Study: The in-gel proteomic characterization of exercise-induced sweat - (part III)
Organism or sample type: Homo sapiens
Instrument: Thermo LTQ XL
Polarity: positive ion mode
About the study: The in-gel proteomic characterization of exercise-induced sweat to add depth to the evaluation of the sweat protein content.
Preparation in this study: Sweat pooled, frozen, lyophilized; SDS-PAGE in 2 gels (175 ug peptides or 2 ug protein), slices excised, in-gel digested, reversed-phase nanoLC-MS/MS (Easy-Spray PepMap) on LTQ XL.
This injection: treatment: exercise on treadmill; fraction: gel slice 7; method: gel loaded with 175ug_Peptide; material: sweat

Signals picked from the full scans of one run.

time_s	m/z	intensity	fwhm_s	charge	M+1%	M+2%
2275	371.961	2.6e3	94	-	-	-
2284	354.984	4.6e3	84	-	-	-
2284	354.958	4.0e3	56	-	-	-
2293	422.980	4.7e3	240	-	-	-
2293	467.039	2.6e3	148	-	-	-
2312	964.475	1.1e4	38	-	-	-
2326	396.931	4.0e3	66	-	-	-
2326	440.990	3.3e3	93	-	-	-
2326	853.408	2.9e3	56	-	-	-
2335	374.964	3.1e3	129	-	-	-
2340	412.292	1.1e4	59	-	-	-
2340	525.375	7.5e3	68	-	-	-
2340	384.297	5.9e3	96	-	-	-
2340	999.824	4.7e3	59	-	-	-
2340	658.240	3.6e3	56	-	-	-
2350	410.020	4.7e3	110	-	-	-
2350	474.200	4.0e3	59	-	-	-
2376	714.433	4.9e3	50	-	-	-
2376	361.018	4.7e3	105	-	-	-
2376	909.997	4.6e3	87	-	-	-
2376	360.029	4.2e3	297	-	-	-
2376	367.143	2.9e3	50	-	-	-
2385	1016.542	1.2e4	102	2	88	-
2385	1203.913	7.9e3	82	-	-	-
2385	1009.530	6.4e3	55	2	105	-
2385	376.899	3.5e3	129	-	-	-
2385	376.990	3.1e3	138	-	-	-
2394	798.374	9.8e3	37	-	-	-
2394	351.020	4.6e3	406	-	-	-
2422	468.117	7.0e3	56	-	-	-
2431	489.037	1.1e4	65	-	-	-
2431	422.980	3.1e3	56	-	-	-
2441	882.385	1.2e4	47	-	-	-
2441	639.336	1.2e4	47	-	-	-
2441	711.321	1.2e4	37	-	-	-
2441	648.383	1.2e4	84	-	-	-
2441	1010.548	1.1e4	103	-	-	-
2441	1322.686	1.1e4	38	1	93	-
2441	383.302	1.1e4	38	-	-	-
2441	441.162	1.1e4	47	-	-	-
